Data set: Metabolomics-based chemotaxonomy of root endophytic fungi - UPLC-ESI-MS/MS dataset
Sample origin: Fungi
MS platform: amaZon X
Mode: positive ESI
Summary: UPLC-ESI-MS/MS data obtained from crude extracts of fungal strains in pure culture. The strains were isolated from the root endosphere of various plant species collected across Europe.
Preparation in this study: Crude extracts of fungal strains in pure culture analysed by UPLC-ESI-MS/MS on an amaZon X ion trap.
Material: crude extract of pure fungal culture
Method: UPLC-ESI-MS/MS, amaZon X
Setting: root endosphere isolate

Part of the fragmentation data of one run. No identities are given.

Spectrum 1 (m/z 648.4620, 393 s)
mz,intensity
520.9379,7
519.7906,4
488.8779,4
415.8459,3
392.7647,26
391.7876,100
390.8710,2
389.8257,8
372.8293,2
365.8657,3
364.8057,16
362.7910,9
361.7567,10
360.7303,3
335.7650,3
334.8364,23
333.8338,9
332.8139,4
331.8464,3
321.7748,4
311.7808,5
310.7787,6

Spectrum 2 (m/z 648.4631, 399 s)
mz,intensity
617.1418,4
520.9709,3
519.8928,5
488.8761,5
440.8741,3
392.8006,17
391.7917,100
390.8085,3
389.8209,7
364.8176,18
362.8273,7
361.8020,8
334.8407,20
333.8125,8
332.8420,3
331.8149,3
330.8148,3
321.8284,3
320.8078,3
311.8392,5
310.8397,6
281.8175,4

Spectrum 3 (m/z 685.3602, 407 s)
mz,intensity
668.3228,6
666.2065,14
665.2706,9
650.0459,13
649.2103,33
648.9251,18
648.1566,100
647.1446,11
618.0488,6
617.2538,7
617.0807,8
610.1722,7
607.3344,7
525.1781,7
488.7807,11
488.4640,6
447.8345,9
431.7406,7
413.9910,6
387.9659,9
386.8216,8
385.9629,10

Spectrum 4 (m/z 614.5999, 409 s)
mz,intensity
597.4218,10
596.7245,10
596.1417,24
595.1626,21
594.2136,9
590.9907,10
582.0272,10
579.1776,16
576.8320,8
565.0150,9
553.0533,8
530.9806,8
498.2155,14
469.9771,9
464.8621,9
410.8037,10
354.8467,8
346.8343,9
319.9822,8
318.0076,100
314.9904,11
230.8715,11

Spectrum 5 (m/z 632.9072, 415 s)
mz,intensity
617.5853,24
614.1747,28
613.1891,46
597.2051,31
585.9595,31
566.8357,25
550.1351,22
515.1160,22
506.0307,24
505.0224,100
504.6157,20
503.9873,36
503.1013,30
502.9237,47
501.9395,28
474.0221,41
461.7435,24
442.8966,19
419.9463,19
336.8032,28
334.8678,24
334.0515,20

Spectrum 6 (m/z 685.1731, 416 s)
mz,intensity
673.9938,72
671.4595,33
668.4946,42
667.0058,45
666.1287,37
665.2084,96
654.1163,46
649.1722,100
648.0890,94
625.9907,33
603.1681,83
595.4596,45
567.1807,51
556.9354,33
548.0250,62
533.2717,44
488.8037,40
485.1221,33
484.8967,35
452.8713,49
440.9498,46
432.8970,46

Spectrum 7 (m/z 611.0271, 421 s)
mz,intensity
597.3038,98
594.2097,68
593.1537,100
591.1935,99
579.3988,36
576.6002,40
575.1156,37
566.0028,71
560.1689,40
546.9651,44
546.1199,39
519.0549,53
487.1787,34
480.9409,37
454.2034,40
450.9908,98
449.8655,53
412.8655,65
365.0446,38
351.1468,54
338.8967,33
308.0218,36

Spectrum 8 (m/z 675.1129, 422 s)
mz,intensity
658.1479,32
657.3869,37
657.1696,40
656.1949,61
655.4497,46
654.9942,27
641.1176,41
638.1592,55
632.3689,27
631.3258,100
614.2372,28
610.3992,30
599.0842,35
555.1583,54
541.2405,27
506.9536,42
502.9671,30
466.0850,28
447.9282,34
439.2716,29
410.9907,55
309.9595,39

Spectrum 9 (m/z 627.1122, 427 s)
mz,intensity
609.7103,11
609.1365,7
608.2903,21
608.1068,38
607.2054,100
606.2405,6
591.1919,30
589.9769,15
589.0760,41
588.7490,15
580.2286,13
521.2778,9
480.0530,8
421.0497,8
340.9283,13
339.9797,57
333.9592,7
309.9357,7
297.9564,19
277.8033,6
249.0043,9
180.0180,6

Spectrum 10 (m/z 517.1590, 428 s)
mz,intensity
501.8356,12
500.2204,25
499.1314,100
498.1609,49
497.0619,12
480.8972,12
463.1106,17
461.0570,11
455.0551,62
447.1331,19
435.9510,18
419.2332,13
416.0469,10
410.9906,10
401.1990,12
392.9894,16
391.9669,10
390.9789,16
388.9753,13
333.0217,13
292.9518,18
270.9694,9

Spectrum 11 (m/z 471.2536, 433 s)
mz,intensity
454.1091,58
453.0627,100
449.7419,18
435.1368,20
425.7455,23
424.9128,26
402.8968,31
386.8969,24
381.7098,17
357.1166,23
355.0501,25
343.0126,23
337.0541,18
335.9428,32
330.8233,29
326.9766,33
292.8275,23
287.0417,23
281.0842,21
257.0536,30
241.0185,20
188.9907,22

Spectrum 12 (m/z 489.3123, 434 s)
mz,intensity
472.1563,29
471.1156,100
469.0251,61
453.0911,41
452.0151,18
435.0797,46
407.0458,36
400.0147,41
399.0421,24
383.8662,21
368.1475,23
356.1115,19
341.0561,17
329.8811,19
308.8342,20
299.0054,27
286.8056,17
262.9281,34
250.9326,22
244.9592,22
208.9592,20
146.1119,17

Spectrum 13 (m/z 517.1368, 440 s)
mz,intensity
500.2343,32
499.0681,100
498.1655,81
449.2721,32
419.9293,31
410.0842,30
406.0324,30
401.8029,26
392.9258,32
376.8759,26
358.9340,25
357.0095,45
355.0555,22
338.9471,28
312.9355,37
294.9394,35
285.0844,31
253.0312,39
250.9593,24
236.8800,21
218.8756,21
171.1223,24

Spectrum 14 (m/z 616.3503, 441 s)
mz,intensity
614.2405,21
607.0842,21
600.2325,36
599.1204,100
598.6488,36
597.0522,39
596.2946,39
590.0344,21
581.5867,26
581.2011,23
581.0542,63
575.8674,26
569.0333,26
563.9822,36
563.3045,22
487.9298,26
486.7999,51
428.8236,24
425.0050,24
336.1167,20
333.8699,27
232.9558,20

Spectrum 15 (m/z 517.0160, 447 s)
mz,intensity
500.1251,65
498.0965,100
497.4027,38
497.1075,55
488.3030,42
486.8037,52
485.9836,71
475.8032,49
470.8964,46
464.0406,32
456.0251,54
442.1154,39
436.1041,35
435.7555,68
417.2458,32
394.9283,38
380.8655,56
353.0842,53
313.0265,47
291.0221,42
261.9903,34
236.0861,38

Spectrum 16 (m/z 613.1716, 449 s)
mz,intensity
596.1526,10
595.4015,8
595.1965,26
593.1909,12
582.0416,10
578.1818,13
577.1923,11
576.0007,6
575.2023,8
555.0908,7
546.0942,6
530.9656,12
528.7415,8
510.9344,9
438.9461,7
425.9044,8
407.9917,7
400.0219,8
329.0024,9
327.9808,100
280.8972,7
226.9245,7

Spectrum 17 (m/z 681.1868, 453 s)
mz,intensity
663.2686,29
662.2358,27
661.7493,6
661.4405,7
661.2064,91
660.7670,19
660.3151,53
645.2578,6
644.2649,28
643.8196,13
643.2668,77
642.3260,100
368.9738,46
366.9621,4
353.0092,10
350.9921,32
350.0280,5
348.9756,17
347.9907,8
312.9233,8
308.9540,4
280.9866,8

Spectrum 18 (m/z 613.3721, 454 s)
mz,intensity
596.1732,6
595.1978,16
594.2938,4
594.0483,4
593.1848,8
582.0769,15
578.1658,10
577.1633,31
539.1525,6
438.9345,4
428.9469,4
423.1061,6
402.9420,6
383.9543,4
369.8562,6
368.9897,10
367.9211,4
348.9708,4
329.0342,11
327.9940,100
310.0067,6
212.0138,4

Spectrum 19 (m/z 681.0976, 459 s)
mz,intensity
664.8367,22
663.2567,36
663.0906,34
662.3080,100
661.1792,55
658.8350,21
651.3634,52
644.3104,40
643.1509,53
620.3527,20
615.2307,21
598.8986,30
564.3142,24
552.9878,26
530.0385,42
493.3981,20
475.1008,22
465.9584,30
350.9234,20
312.8655,24
296.3036,25
221.0217,24

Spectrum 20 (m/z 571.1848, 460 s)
mz,intensity
555.7997,29
554.0080,40
553.1369,12
552.9200,52
551.1760,34
538.9707,22
526.2052,13
511.9252,18
510.7718,14
510.0445,14
490.0902,23
486.9531,14
485.9280,14
455.0576,27
437.9667,17
436.9569,100
425.9904,12
409.0336,28
382.1844,13
381.9560,14
381.0728,40
376.0218,13

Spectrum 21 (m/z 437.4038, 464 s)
mz,intensity
419.8416,18
419.1987,11
418.9898,10
417.8969,10
417.1160,37
377.1520,13
376.9594,12
358.1800,15
357.7726,12
357.0847,15
347.9903,10
341.1465,10
320.1782,10
302.9537,100
296.8967,10
265.1158,9
245.0842,14
243.0211,18
218.8342,15
208.8657,12
201.0309,14
156.9592,15

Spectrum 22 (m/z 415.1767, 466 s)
mz,intensity
398.0495,19
397.0643,100
396.2678,11
394.8662,8
394.1222,7
369.2404,7
361.3026,6
353.0030,6
337.9280,7
337.0844,14
328.9610,11
315.0533,20
305.8967,11
295.0789,9
244.9563,27
228.0652,20
226.9787,95
188.9910,6
170.9597,16
124.9845,8
119.9592,8
119.0672,47

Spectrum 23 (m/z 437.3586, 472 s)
mz,intensity
421.0218,16
419.0321,57
418.2740,14
417.0937,22
401.0104,40
397.0528,13
394.0844,15
377.1429,20
363.8968,13
363.0220,13
351.8575,17
327.1781,13
306.8343,14
305.0782,12
302.9361,100
280.0469,14
279.1782,22
269.0601,22
268.1038,17
241.0527,13
210.9906,15
208.8030,27

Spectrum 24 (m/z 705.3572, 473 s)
mz,intensity
687.3832,25
686.1404,40
685.2156,54
667.1659,21
657.2724,28
656.1619,27
647.0369,22
623.2018,42
622.0037,31
577.4309,41
532.9924,41
531.1048,23
523.1440,21
516.0430,45
515.0060,25
509.0532,21
505.9630,25
488.0441,30
438.8659,23
436.9778,100
360.9211,25
354.3998,26

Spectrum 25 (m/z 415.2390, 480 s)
mz,intensity
396.9731,13
294.9546,25
278.9786,7
276.9538,11
259.0272,5
251.0119,2
246.9126,7
151.0536,3
144.9592,3
133.0289,16
127.0157,6
120.0500,7
119.0498,100
117.0618,3
115.0372,2

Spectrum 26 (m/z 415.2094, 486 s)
mz,intensity
398.0672,5
396.9843,30
395.9636,2
294.9036,19
279.8715,2
278.9406,4
277.9636,2
276.9422,4
258.9522,4
246.9895,6
227.0353,8
186.2408,2
170.9884,5
150.9804,2
133.0625,10
126.9948,4
119.0503,100
117.0401,2

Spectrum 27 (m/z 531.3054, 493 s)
mz,intensity
518.0432,42
516.7291,45
515.9483,38
513.9933,47
512.8466,34
512.0901,39
511.0405,100
494.2763,24
486.1874,23
471.0242,24
448.9345,26
446.9225,28
429.0309,28
416.0836,26
414.9720,32
400.8936,38
367.1468,24
331.8601,34
307.0336,29
297.8264,25
260.9278,38
231.0526,42

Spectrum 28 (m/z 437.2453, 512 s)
mz,intensity
419.1014,12
407.1632,10
391.0235,9
390.0843,5
388.9505,6
355.9905,6
305.0836,7
303.8388,18
302.9268,100
293.1422,10
288.0839,5
279.8951,5
279.0460,11
274.1155,8
241.0679,10
228.9421,9
225.9906,15
216.8655,5
191.0533,5
179.8344,9
165.0217,10
144.9593,6

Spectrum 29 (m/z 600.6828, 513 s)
mz,intensity
583.1882,16
582.8658,18
582.1045,100
581.2365,38
580.2177,31
569.9752,18
568.1794,21
567.1204,21
566.2960,39
565.2720,17
554.0690,17
488.9557,16
475.9446,21
469.9662,64
447.8930,13
446.8963,34
418.8662,36
417.8699,36
397.0280,15
366.9525,29
319.8880,13
291.9304,13

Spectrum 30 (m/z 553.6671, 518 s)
mz,intensity
536.3066,25
535.2777,80
518.3214,36
517.2684,100
500.2803,8
499.2996,29
455.1105,8
452.2817,8
451.1896,13
439.2245,23
425.1600,10
419.2236,9
405.0982,8
401.1697,15
400.1476,9
399.1711,33
391.1426,11
385.1922,8
379.1229,8
317.0590,9
293.1276,10
277.0625,29

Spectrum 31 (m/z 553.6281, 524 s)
mz,intensity
537.2941,38
536.1127,84
535.2200,97
533.1372,39
517.2159,43
506.9299,29
506.1000,36
495.0533,30
475.1783,24
451.0530,25
443.2116,29
425.0845,23
405.1943,28
394.0136,46
393.1778,54
393.0228,100
391.1018,35
390.8894,32
379.0476,79
304.9596,46
223.9907,33
166.9625,25

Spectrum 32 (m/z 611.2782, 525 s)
mz,intensity
594.1604,7
592.3035,7
592.1224,11
591.5573,6
591.1768,10
576.3615,6
563.2396,5
529.9447,5
529.1124,5
528.0155,7
527.0818,9
498.0219,5
490.0461,5
451.8725,6
437.0333,23
422.1222,7
420.9753,35
367.1430,5
318.2704,9
317.0433,100
210.9594,7
194.9657,7

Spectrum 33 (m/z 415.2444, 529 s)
mz,intensity
398.0541,45
397.0383,24
394.9186,30
393.2405,22
380.2064,11
309.9283,17
302.0219,12
295.0750,39
277.8658,15
276.9188,26
227.1119,10
226.9423,47
204.9280,16
177.0141,14
170.9317,19
156.0643,12
133.0609,24
127.9463,34
126.9189,23
120.0667,12
119.0133,100
116.0524,14

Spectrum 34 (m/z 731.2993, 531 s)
mz,intensity
715.4609,14
713.0955,15
712.2610,49
711.8528,10
711.3137,66
707.3351,11
695.2729,22
683.2640,17
665.3456,11
664.1247,10
648.1253,16
647.1047,12
567.3043,10
564.3344,10
561.0911,11
553.2336,10
471.2092,11
436.9715,100
383.1185,12
355.9044,13
320.2050,11
316.8343,11

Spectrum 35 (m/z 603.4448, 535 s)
mz,intensity
586.2628,32
585.1714,62
584.2604,25
584.0923,88
583.2064,28
567.9843,11
567.2888,11
566.2509,8
561.1841,10
522.0922,9
476.9279,68
475.9450,97
468.8353,13
462.0151,13
461.0118,52
460.0082,18
447.9955,14
446.9552,100
445.9016,74
416.0789,15
414.9531,17
413.9052,11

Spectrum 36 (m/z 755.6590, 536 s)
mz,intensity
753.6331,33
753.3965,28
738.1885,43
737.2659,100
736.4341,55
735.4622,29
735.2485,31
720.2149,21
717.4118,20
695.3196,29
683.2868,59
679.3250,20
673.3293,25
672.2362,38
671.2386,31
567.2490,25
537.1656,24
487.1430,20
438.9120,20
422.9456,23
369.0590,25
325.2528,32

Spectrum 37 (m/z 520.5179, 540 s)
mz,intensity
506.8410,3
503.2133,18
502.1988,67
184.9885,4
183.9821,100

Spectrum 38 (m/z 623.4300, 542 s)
mz,intensity
605.3174,7
604.0726,5
603.1758,10
571.1348,4
570.1047,20
569.1335,66
552.1456,18
551.1533,71
507.1152,6
496.2033,8
495.0758,41
478.0153,5
477.0356,42
440.9673,17
424.0332,16
423.0136,100
405.0258,4
371.0687,5
368.9644,29
350.8830,4
294.9713,6
241.1540,4

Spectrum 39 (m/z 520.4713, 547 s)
mz,intensity
506.9054,30
505.8657,2
503.1801,12
502.1786,52
501.2802,4
500.3032,3
462.8798,4
459.1482,3
438.9282,11
437.9812,22
436.9853,100
436.4449,4
436.0131,75
434.9472,15
432.0411,3
431.1092,10
405.0326,5
372.9774,2
354.9014,4
336.1156,2
210.8382,3
183.9726,58

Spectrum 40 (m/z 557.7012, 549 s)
mz,intensity
540.2733,34
539.3541,100
537.1237,12
522.2373,21
521.3182,88
459.2258,12
455.2093,12
445.0573,20
442.2037,12
440.0659,13
437.1840,21
433.1778,21
429.1741,14
423.2296,12
419.1858,17
416.0265,16
401.1971,34
383.2496,13
369.0572,20
365.0253,12
331.2142,15
215.0324,17

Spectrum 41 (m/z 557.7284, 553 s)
mz,intensity
540.3055,22
540.0096,24
539.0570,31
538.5928,24
538.1323,64
535.5216,28
526.1469,24
524.8534,22
524.0278,23
522.3544,100
521.3275,89
516.2415,33
474.8600,38
443.2406,29
431.3342,24
415.0340,66
414.1809,32
411.1398,29
403.3211,31
343.1160,23
234.9906,28
188.0532,29

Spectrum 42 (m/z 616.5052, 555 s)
mz,intensity
599.2263,10
597.2783,2
557.2961,4
320.0737,18
319.0893,100
318.1765,10

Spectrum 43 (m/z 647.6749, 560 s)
mz,intensity
630.3593,15
629.8805,15
629.2638,68
628.2721,100
627.7440,9
627.3192,10
612.3148,7
611.2390,28
610.2971,12
610.0890,22
609.2728,7
535.1538,10
459.1276,9
421.0467,7
351.9885,8
351.7249,7
351.0529,43
349.9882,10
333.9452,8
332.9773,34
331.9816,12
319.1030,8

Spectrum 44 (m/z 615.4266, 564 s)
mz,intensity
598.2007,16
597.3951,20
597.1167,11
596.4957,9
595.9947,13
595.1968,44
580.3828,11
569.8975,11
559.0529,9
552.2108,13
531.1155,9
506.0530,8
443.0309,16
430.8658,8
428.9908,10
397.0438,11
319.0592,100
318.1675,25
317.0272,14
315.0222,18
296.9229,8
249.0578,11

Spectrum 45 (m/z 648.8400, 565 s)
mz,intensity
632.2416,33
631.2390,80
630.2687,51
629.3154,81
629.0173,37
628.4493,35
602.1423,34
569.1472,53
564.9628,54
548.1167,43
480.1473,41
477.0330,38
460.0070,63
459.0442,42
449.1059,44
404.9582,32
380.9959,32
353.0323,37
352.9033,87
351.0025,100
350.0381,48
334.9097,52

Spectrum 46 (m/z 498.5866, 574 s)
mz,intensity
481.2060,31
480.2020,100
236.0290,10

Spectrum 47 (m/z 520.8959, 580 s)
mz,intensity
504.2001,15
462.1339,4
461.1068,13
435.1082,4
434.0901,27
433.1063,100
418.1597,8
417.1276,23
183.9821,16

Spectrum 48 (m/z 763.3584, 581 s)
mz,intensity
746.3034,66
745.2785,74
744.4660,100
743.3983,84
742.8364,21
727.4475,20
720.2642,30
718.4385,39
717.1741,23
716.2633,29
691.2603,45
679.8404,20
645.2092,21
615.2206,20
608.1377,20
577.3378,62
573.2749,30
490.9312,44
350.9594,25
350.1155,23
319.0469,50
214.0531,26

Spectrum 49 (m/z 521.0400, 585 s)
mz,intensity
504.2215,16
502.2033,4
501.2645,2
461.1175,15
440.0440,4
439.1899,5
438.9530,9
437.9837,18
436.9969,37
435.0573,11
434.1452,31
433.0900,100
431.0058,3
419.9910,2
418.9632,4
418.1025,6
417.1173,25
415.9594,2
358.0219,2
184.0172,15

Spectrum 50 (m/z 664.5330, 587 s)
mz,intensity
647.3300,100
646.1765,31
645.4387,17
645.1875,32
629.1311,20
621.1324,16
607.3279,51
589.2732,24
580.9399,27
552.1111,23
551.1390,25
548.3345,17
503.1470,17
491.9257,16
476.2724,17
466.9283,20
365.9461,19
343.0562,43
335.9610,18
333.9598,22
311.8669,19
268.9279,17

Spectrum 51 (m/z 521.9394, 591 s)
mz,intensity
506.8942,3
505.2433,31
504.2118,100
502.3158,3
502.0547,3
461.0828,4
460.1786,2
449.9717,3
439.0064,13
438.0818,9
435.0755,3
434.0148,5
433.0727,17
418.0313,3
417.0765,3
258.9094,2
183.9604,22

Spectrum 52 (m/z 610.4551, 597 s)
mz,intensity
590.2711,2
499.2262,20
498.2303,100
481.2228,13
480.2178,30

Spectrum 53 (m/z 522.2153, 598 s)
mz,intensity
511.7733,18
508.8039,11
506.9077,20
505.4030,22
505.2452,22
504.3594,26
504.1772,50
503.9441,19
503.1494,23
502.1279,11
440.8560,14
440.0415,69
438.9824,100
437.9558,97
437.0323,19
433.2719,12
432.9984,18
421.0497,13
419.8737,14
240.8811,11
226.9940,26
183.9932,27

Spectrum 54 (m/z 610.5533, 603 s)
mz,intensity
592.3608,3
591.2625,8
499.2533,28
498.2727,100
481.2285,20
480.2191,58
236.0025,3

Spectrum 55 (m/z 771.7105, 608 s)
mz,intensity
751.4014,15
750.4182,13
700.3240,5
687.3086,10
686.3035,45
685.3226,100
646.2454,8
645.2955,31
551.1978,10
524.1196,6
523.1155,19
508.1319,11
507.1260,43
479.0788,10
463.1064,8
435.0204,8
419.0575,21
374.9972,9
331.0529,12
314.9910,5
287.0135,7
242.9992,7

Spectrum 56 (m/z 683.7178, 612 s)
mz,intensity
664.3633,7
611.2013,9
599.2624,14
598.2213,38
597.2188,100
558.2242,14
557.1544,46
463.0610,18
435.0095,16
420.0433,8
419.0035,54
390.9365,12
375.0513,6
346.9445,5
332.0152,5
331.0575,16
315.0705,9
300.9265,5
287.0433,10
273.0040,11
271.0119,16
243.0722,13

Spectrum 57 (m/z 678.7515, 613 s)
mz,intensity
667.2719,2
662.3790,20
661.3516,100
660.5365,8
659.2463,2
618.1687,2
617.3637,8
573.2338,5
535.1550,8
447.1040,3
396.9931,4
343.0585,2
335.0543,11
308.9827,3
298.9719,2
292.0748,3
291.0535,16
278.9572,2
254.9924,3

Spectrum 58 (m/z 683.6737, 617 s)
mz,intensity
665.3048,16
664.3942,20
663.3199,20
611.2532,9
601.1433,10
598.2134,35
597.2438,100
558.1926,9
557.1595,49
509.1370,6
463.0282,9
435.0495,30
419.0538,38
391.0023,8
387.0584,6
374.9899,12
351.0656,6
347.0068,10
331.0174,15
287.0284,12
271.0347,12
242.9630,15

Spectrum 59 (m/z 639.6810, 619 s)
mz,intensity
620.2756,13
619.3517,8
595.3787,6
554.1739,25
553.1789,100
549.3771,6
514.1907,14
513.0950,66
419.0310,22
407.0426,6
390.9480,13
375.9470,11
375.0218,33
347.0184,11
331.0257,16
302.9653,10
286.9892,20
270.9507,13
256.9532,7
242.9776,12
227.0345,7
199.0186,12

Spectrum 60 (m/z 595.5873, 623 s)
mz,intensity
578.3920,15
577.3617,9
576.2839,15
575.1969,17
574.9540,9
559.2158,6
510.1983,19
509.1213,73
507.1053,6
470.0291,6
469.0457,100
374.8778,9
346.9284,8
331.9820,7
330.9839,17
316.0296,8
302.8866,10
258.8390,7
256.9900,6
242.9730,16
199.0209,6
198.8280,6

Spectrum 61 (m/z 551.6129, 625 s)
mz,intensity
534.2037,8
533.2361,22
531.1947,7
521.9594,6
479.1343,7
466.0217,8
465.0567,38
426.9938,6
426.0153,16
424.9999,100
375.0165,9
342.9921,7
334.9442,8
330.9724,11
319.1461,7
304.9316,7
302.9363,8
299.0162,6
286.9244,16
273.0718,8
271.0170,11
214.8672,6

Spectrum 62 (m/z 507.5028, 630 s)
mz,intensity
490.2255,12
489.1967,22
451.9279,12
426.0114,26
424.0485,22
422.9692,37
421.0583,12
415.1078,16
381.9738,26
381.0209,81
343.8986,11
343.0467,11
342.0197,20
340.9750,21
317.0042,19
269.1483,14
268.1819,100
244.9984,85
243.0746,20
227.9639,26
227.0189,92
188.9744,11

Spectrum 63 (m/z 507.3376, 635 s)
mz,intensity
489.0666,14
469.1908,13
425.8042,11
424.9782,14
423.9468,33
422.9697,15
382.0579,12
381.0190,23
344.0204,28
337.1392,8
320.0541,8
297.0702,10
282.9456,8
269.1940,24
268.1474,100
266.1777,11
256.0270,8
245.9826,10
245.0486,41
227.0019,62
198.9694,11
170.9882,9
